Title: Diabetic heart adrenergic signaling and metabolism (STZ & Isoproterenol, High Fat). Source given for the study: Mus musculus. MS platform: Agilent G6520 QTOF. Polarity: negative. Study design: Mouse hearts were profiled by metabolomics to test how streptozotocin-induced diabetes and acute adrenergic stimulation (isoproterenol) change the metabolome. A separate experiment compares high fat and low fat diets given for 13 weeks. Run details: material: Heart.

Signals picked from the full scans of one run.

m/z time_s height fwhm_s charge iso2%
196.905 12 8.0e2 12 - -
263.011 13 8.2e2 11 - -
465.130 21 9.9e2 10 - -
288.909 24 1.0e3 18 - -
407.157 24 7.7e2 9 - -
249.037 27 1.4e3 26 - -
263.009 27 1.1e3 17 - -
120.039 28 9.3e2 32 - -
1010.004 28 7.8e2 96 - -
312.910 29 1.2e3 59 1 -
256.235 30 6.8e2 25 - -
465.126 31 1.1e3 7 - -
318.884 31 7.5e2 8 - -
329.094 34 7.2e2 28 - -
330.924 35 9.7e2 10 - -
196.906 35 9.5e2 22 - -
422.228 37 7.4e2 30 - -
314.908 37 7.4e2 23 - -
227.201 37 7.2e2 38 - -
116.961 38 1.7e3 14 - -
345.091 38 1.1e3 59 - -
407.159 38 9.3e2 17 - -
132.869 39 7.7e2 66 - -
174.954 39 7.5e2 5 - -
807.987 41 1.2e3 18 - -
198.954 41 9.4e2 20 - -
265.030 41 7.4e2 33 - -
263.013 46 9.2e2 9 - -
202.056 46 9.2e2 32 - -
275.107 47 1.5e3 18 - -
327.029 47 1.1e3 32 - -
249.038 48 1.4e3 38 - -
195.908 48 1.1e3 49 - -
288.908 48 9.4e2 10 - -
198.959 50 1.0e3 11 - -
330.924 51 9.5e2 9 - -
288.913 52 1.0e3 24 - -
193.056 53 1.0e3 15 - -
263.006 54 9.4e2 10 - -
599.532 54 8.2e2 12 - -
195.906 56 9.9e2 9 - -
120.037 56 9.2e2 25 - -
316.884 56 8.5e2 61 - -
157.123 56 7.0e2 48 - -
212.083 57 8.7e2 44 - -
233.925 58 8.4e2 24 - -
248.976 59 1.3e3 18 - -
275.110 59 1.1e3 13 - -
327.034 59 7.4e2 10 - -
265.149 61 8.1e2 33 - -
249.041 67 1.5e3 18 - -
198.955 67 1.1e3 35 - -
984.994 67 8.2e2 10 - -
227.203 67 6.9e2 15 - -
196.905 68 9.9e2 49 - -
132.873 68 7.3e2 10 - -
199.807 68 6.8e2 25 - -
257.926 69 1.1e3 83 - -
327.031 69 1.0e3 18 - -
265.028 69 8.5e2 17 - -
209.070 70 8.2e2 49 - -
176.982 70 7.0e2 28 - -
233.927 71 7.6e2 7 - -
519.115 72 8.7e2 11 - -
234.925 72 7.2e2 19 - -
193.057 73 9.9e2 43 - -
263.009 73 8.1e2 41 - -
261.059 73 7.4e2 10 - -
260.919 74 7.2e2 15 - -
465.135 75 1.6e3 16 - -
230.918 76 7.5e2 65 - -
288.913 76 7.5e2 14 - -
248.974 77 1.4e3 82 - -
330.921 77 8.6e2 25 - -
234.999 77 7.8e2 23 - -
807.996 78 1.2e3 8 - -
312.908 78 9.8e2 6 - -
316.880 78 7.0e2 8 - -
233.925 79 8.4e2 9 - -
600.243 79 7.9e2 11 - -
345.088 80 1.0e3 16 - -
336.900 80 8.7e2 50 - -
253.022 80 7.3e2 18 - -
174.956 81 6.9e2 37 - -
465.129 82 1.5e3 19 - -
637.210 82 1.2e3 71 - -
392.292 83 1.5e3 80 - -
367.244 83 1.3e3 72 1 -
422.231 83 7.7e2 40 - -
198.958 84 1.1e3 36 - -
265.148 84 7.5e2 17 - -
444.135 85 9.4e2 50 - -
389.311 87 1.5e3 48 1 -
314.905 88 6.8e2 16 - -
120.039 89 1.0e3 39 - -
600.236 90 9.4e2 29 - -
330.925 91 1.0e3 20 - -
601.527 93 1.1e3 17 - -
600.531 96 1.2e3 20 - -
546.288 98 1.1e3 6 - -
